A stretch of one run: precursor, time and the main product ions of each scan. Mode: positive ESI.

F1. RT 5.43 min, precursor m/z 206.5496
105.0328;100
115.0787;13
160.9918;39
188.9738;17
189.0058;17
195.0394;17
197.0179;32
204.0539;23

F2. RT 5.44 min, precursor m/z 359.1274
136.9214;10
149.0603;19
154.9323;7
172.9402;3
172.9490;4
173.1172;5
190.9521;13
208.9654;10
217.8929;6
231.0533;4
233.0779;4
247.0877;6
261.1784;5
262.2631;5
279.1796;3
288.9163;4
305.1066;8
305.1809;6
306.1074;4
312.8535;5
323.1188;7
325.1210;5
331.2161;6
340.1178;3
341.0032;3
341.1310;100
341.2411;5
341.4206;3
342.1335;11
342.4236;2
343.1289;12
343.1636;3
343.2233;3
347.2520;6
350.6672;5
357.2947;11

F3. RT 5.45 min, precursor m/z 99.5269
87.0008;100
97.0036;35
97.0265;59

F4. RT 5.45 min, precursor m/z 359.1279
114.0949;10
121.0968;10
132.0987;8
147.0228;10
148.8661;6
149.0600;14
154.9325;17
167.0984;12
170.1129;4
172.9427;9
190.9541;6
192.9660;13
194.9025;7
208.9604;8
213.1806;6
223.1433;8
242.1223;7
255.2298;10
264.0178;12
296.2910;9
305.1090;11
306.8155;9
322.2039;12
324.2685;6
329.9025;10
332.2108;5
334.1630;5
336.9344;7
341.1294;100
341.3517;5
342.1331;6
350.9550;3
352.1860;16
357.1445;7

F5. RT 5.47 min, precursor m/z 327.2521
113.0320;4
121.1024;3
127.0824;3
128.0797;2
145.0921;3
147.1182;5
226.1127;2
226.2159;100
227.2211;31
230.9349;5
231.9288;6
256.9933;2
275.1845;2
299.2730;11
299.3029;3

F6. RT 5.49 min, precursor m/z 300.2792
252.2629;6
264.2637;4
270.9234;2
282.2790;100
283.2820;26

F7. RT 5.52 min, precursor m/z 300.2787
113.0606;10
193.9407;17
205.8722;3
210.0461;13
211.2006;4
221.0338;10
222.2188;7
235.0834;6
247.2385;4
252.2751;15
252.8991;11
264.2657;9
282.2773;100
282.9154;9
283.2316;7
283.2831;33

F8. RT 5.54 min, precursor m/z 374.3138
105.0327;12
117.0915;7
119.0823;7
148.9873;9
159.0294;7
162.0333;7
209.0181;8
217.1087;9
218.9091;9
226.2106;4
248.0863;6
254.2402;9
255.2313;100
256.2327;28
256.2813;7
258.1437;5
258.2448;4
268.2685;6
270.2620;4
295.0805;9
304.0729;7
323.2344;9
331.2128;7
346.2347;3
353.1628;11
354.9350;6
357.1552;6
357.1961;6
364.0856;3
372.2221;22
372.3264;9
372.8025;10

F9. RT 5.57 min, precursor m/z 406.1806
103.0739;7
142.1347;4
197.1005;8
231.9985;5
233.9445;7
236.9879;10
268.2618;7
270.2741;6
271.1960;4
284.8686;7
288.0604;4
298.8422;4
308.9036;5
310.1968;4
316.2162;9
350.1394;5
352.8828;4
358.8622;6
362.1853;8
368.8720;4
370.8732;4
373.9044;5
377.1934;5
378.1559;5
388.1852;100
388.3153;4
389.1870;33
389.2434;5
389.2904;4
391.1482;6
392.4081;4
393.2549;5
395.2549;6
403.2855;6
404.2582;4
404.2943;4

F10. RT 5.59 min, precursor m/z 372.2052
161.9671;5
162.0191;100
162.0786;3
163.0168;4
164.0114;3
177.1053;5
180.0446;5
183.1765;5
203.0441;4
254.2449;5
268.2642;33
269.2650;5
289.1802;4
309.0487;7
327.2742;3
344.8679;4
349.8848;5
353.1041;3
357.1713;3
367.1927;5
370.3171;3

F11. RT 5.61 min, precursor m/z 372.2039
117.0876;5
134.1035;5
162.0194;100
172.9396;4
174.1311;5
180.0403;10
195.1370;5
227.1207;4
239.0960;5
254.2447;6
254.8823;4
261.1985;6
268.2606;15
315.9124;4
329.0842;8
337.2225;5
351.2325;3
353.2171;5
357.1715;5
370.2437;4

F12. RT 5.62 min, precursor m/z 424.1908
133.9727;5
189.1059;5
195.1005;5
214.0088;4
214.1051;6
217.0716;4
268.0152;4
268.2796;7
270.2664;4
272.8937;4
281.1043;3
284.0443;4
285.1952;4
294.1973;4
320.2917;24
322.2941;6
329.8856;4
338.1975;5
338.6708;6
343.0325;5
346.2227;4
351.1238;4
368.2477;4
368.8820;4
369.1583;7
372.3237;7
382.1720;3
388.1801;34
388.2426;3
389.1892;17
405.1637;19
406.1949;100
407.1964;36
408.2003;17
408.8856;4
416.2206;7

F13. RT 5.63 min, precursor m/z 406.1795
133.0866;9
138.0597;9
152.9353;7
167.0606;9
205.9798;10
218.7865;5
274.8819;11
290.0735;7
293.8569;11
297.9084;6
305.8662;13
307.1486;6
307.7017;12
316.8467;6
325.1272;7
330.2357;13
333.0647;6
335.1761;9
335.8535;9
351.8524;8
353.8734;6
369.2217;6
370.8857;8
370.9108;7
372.0325;9
373.2226;6
382.1614;7
383.0501;8
386.2757;14
386.8723;7
388.1806;100
388.2220;16
389.0503;10
389.1852;25
390.1916;10
402.3290;11

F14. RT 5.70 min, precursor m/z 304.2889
91.0529;44
169.0714;4
212.2365;100
213.2393;28
227.0938;10
267.1559;6
269.1046;5

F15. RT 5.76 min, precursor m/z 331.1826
91.0499;19
114.1331;29
158.9942;26
171.0075;33
223.0619;20
250.1940;15
253.2151;35
259.2035;24
273.1230;24
295.1764;26
295.2112;33
309.6783;25
310.9211;9
313.1826;100
314.1857;13
314.2353;5
315.2749;11
319.0421;31
329.1948;21
329.3660;17

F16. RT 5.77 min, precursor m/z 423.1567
159.0336;4
189.1592;3
203.0563;3
209.1558;5
222.9743;4
227.1117;3
227.9980;4
240.9171;3
241.0630;4
253.1722;4
277.0046;3
278.0128;4
290.1507;4
292.0704;3
302.1419;4
325.0941;3
333.0768;3
351.1270;11
356.1516;3
357.1399;6
369.1422;21
371.1391;3
372.2002;4
375.1707;4
386.8868;3
387.1508;16
388.1623;3
389.1457;3
393.1741;3
405.1604;100
406.1658;17
407.1723;7
412.8488;4
414.8177;3
418.8405;4
421.1676;3

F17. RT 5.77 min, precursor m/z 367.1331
97.0992;14
184.0708;11
221.1167;15
223.1338;18
225.1607;19
229.0570;14
233.1464;12
243.1569;22
251.0936;13
259.1577;29
260.1545;10
261.1708;45
264.9085;12
267.1627;11
269.1938;8
277.1588;10
279.1897;17
281.1765;16
285.1656;10
287.1897;100
289.2206;11
305.1992;44
306.1989;9
308.2314;8
323.2049;11
325.1021;11
336.2999;13
344.8658;9
348.0301;13
349.1346;9
351.0268;15
351.2358;9
351.3508;11
364.9109;12
365.1272;16
365.2295;9

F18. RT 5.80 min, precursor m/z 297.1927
125.0981;81
154.9938;14
162.0562;58
169.1033;53
236.1281;100
248.9117;74
251.0797;48
256.1100;85
286.8865;48
295.1676;41
295.2237;51

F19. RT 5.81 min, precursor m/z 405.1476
163.0778;37
235.1495;30
243.1580;37
248.9073;51
259.1430;44
261.1720;69
271.2534;58
277.0086;44
283.1291;71
287.1893;56
288.1983;41
295.0194;48
301.1502;41
303.1622;90
303.1896;40
306.1664;49
307.2214;29
321.2281;26
342.1833;40
344.1891;40
345.1920;35
351.1277;25
365.2367;46
368.1540;86
369.1325;90
369.1545;54
376.1485;62
383.1318;39
383.2065;41
385.1570;97
386.8413;33
387.1540;100
391.2378;73
396.8424;56
403.2484;48
403.2792;47

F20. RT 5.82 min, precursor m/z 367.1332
181.0281;18
182.9844;16
225.1603;16
241.1186;18
243.1607;29
244.1646;24
252.1281;11
259.1550;34
261.1692;11
262.1784;20
263.1125;19
269.1789;31
271.2160;22
279.1580;10
279.1837;21
287.1152;14
287.1880;100
288.1933;34
291.1261;9
296.2885;11
297.1968;14
305.1960;35
314.1349;30
315.3415;22
319.1545;15
323.2094;10
341.8534;17
347.2549;11
351.1725;15
358.1459;21
365.2867;13

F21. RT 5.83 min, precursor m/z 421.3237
101.0568;17
126.0522;20
127.0518;14
167.0753;14
184.0138;14
190.0303;9
226.9838;12
229.8312;10
256.9555;10
262.2149;13
263.2095;9
285.8636;15
296.2916;47
297.2982;14
298.2937;13
318.2760;56
320.3005;16
329.2276;11
337.0384;18
341.1872;10
349.9707;11
351.1242;16
355.1572;15
363.3339;100
364.3418;35
369.1336;11
381.0977;15
387.1530;22
391.0066;11
391.3002;13
400.7782;10
401.0191;10
405.1570;38
405.2146;12
405.4369;10
416.2493;12

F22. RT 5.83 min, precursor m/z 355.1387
145.9634;86
231.0434;97
255.1976;37
255.2266;63
261.0587;32
263.2285;38
265.0254;48
271.2495;40
288.9093;64
296.2782;52
304.1735;85
313.2862;78
318.0511;64
322.1610;43
328.8651;55
332.0135;74
336.1557;100
343.1340;91
353.1834;79
353.2947;50

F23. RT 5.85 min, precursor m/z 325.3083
109.0998;40
169.2043;38
194.9109;70
197.1647;37
200.7875;10
212.0495;58
226.2192;100
245.1520;22
281.2993;28
285.1327;57
290.8910;31
293.0907;43
297.9070;67
301.1456;33
303.0531;62
307.1890;48
316.1970;52

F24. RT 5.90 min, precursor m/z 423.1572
89.0569;16
173.0435;6
193.7762;10
211.1349;6
217.1530;5
222.9007;10
222.9809;10
225.1429;6
240.9781;5
277.0057;5
277.1418;6
277.9981;10
307.2670;5
319.1486;5
331.0509;6
337.8678;8
351.1239;18
355.1566;5
356.2227;5
360.8463;4
364.8717;5
369.1506;12
372.1493;5
372.8958;5
383.1209;5
387.0979;6
387.1455;8
387.4419;9
388.1776;5
389.1476;5
405.1613;100
406.1667;11
407.1627;7
414.2103;12
421.1018;6
421.3363;22

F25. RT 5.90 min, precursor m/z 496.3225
89.0611;27
90.0682;25
104.1042;23
113.0955;22
117.0860;12
129.0878;14
133.0831;16
157.1060;23
164.0153;19
174.0918;33
184.0707;100
191.0959;27
195.1356;18
205.1482;12
221.0800;18
221.1411;24
268.9149;14
329.1557;18
337.1063;15
344.9109;30
359.9385;20
360.8760;18
369.2458;20
372.7130;17
379.2524;16
414.2682;15
415.8057;22
437.2710;13
441.2550;17
442.8382;19
446.1192;21
446.8545;14
453.2144;12
459.1749;14
478.3208;24
491.4459;12

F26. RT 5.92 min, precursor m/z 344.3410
105.0387;8
149.0539;2
163.0762;100
168.0302;3
194.9074;11
219.1560;9
248.9335;11
255.9639;9
270.3101;6
290.8776;5
300.9276;11
310.8699;8
326.3222;4
327.1886;9
337.9462;4
340.2964;3
342.3732;9

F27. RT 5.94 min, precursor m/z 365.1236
95.0851;64
99.0483;23
109.1014;25
123.1128;22
135.0639;100
136.0689;23
151.1087;15
153.0768;33
175.1459;18
195.0174;20
211.2094;41
212.2104;20
219.0881;24
239.1364;13
247.2271;24
253.0836;21
281.8878;25
288.1562;11
292.8492;20
309.2393;18
319.1517;5
327.2516;19
335.8604;8
339.4145;21
343.1580;21
343.6578;11
345.2648;63
346.1973;12
346.2699;16
363.2615;23

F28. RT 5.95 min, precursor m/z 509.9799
103.0794;38
117.0922;38
166.0239;32
175.1337;30
177.1016;35
184.1756;33
191.1304;47
205.1526;47
219.1584;36
221.1394;65
276.9651;30
303.1837;38
321.6816;35
325.2252;34
338.9310;38
367.8810;35
368.9872;47
371.1951;33
415.2272;30
427.2373;46
430.2567;41
446.1535;31
447.2547;37
448.0772;31
448.2243;32
453.0095;52
454.2348;37
454.7799;29
464.7817;41
473.3730;35
498.4938;85
499.4974;56
507.2502;31
507.5047;100
507.8077;35
508.3448;30

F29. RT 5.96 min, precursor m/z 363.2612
99.0423;16
99.0621;6
109.1010;8
117.0525;31
125.1380;7
135.0660;71
136.0694;4
158.0801;4
171.1979;4
211.2073;36
211.9259;2
212.2057;8
225.0132;3
237.8973;4
262.8575;4
263.0803;4
290.8849;8
300.9005;5
311.1817;4
318.9166;6
327.2459;23
327.2729;9
328.2574;17
330.9229;5
335.8655;6
336.8630;5
345.2625;100
346.2636;21
347.2682;4
353.1959;5
355.1457;7
361.2292;2

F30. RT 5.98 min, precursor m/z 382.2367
135.0689;77
214.0640;81
227.0463;77
263.8704;100
272.8861;75
296.0323;34
307.2679;50
311.1859;52
323.0899;30
327.1789;40
345.2711;52
346.2301;56
361.9848;59

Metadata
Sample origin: Homo sapiens
Acquired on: maXis
Extract: ethanol-water 1:1
Method: C18 reverse phase, ESI positive, maXis
Clinical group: healthy
Material: facial skin swab
Title: Shiseido skin samples
Accession: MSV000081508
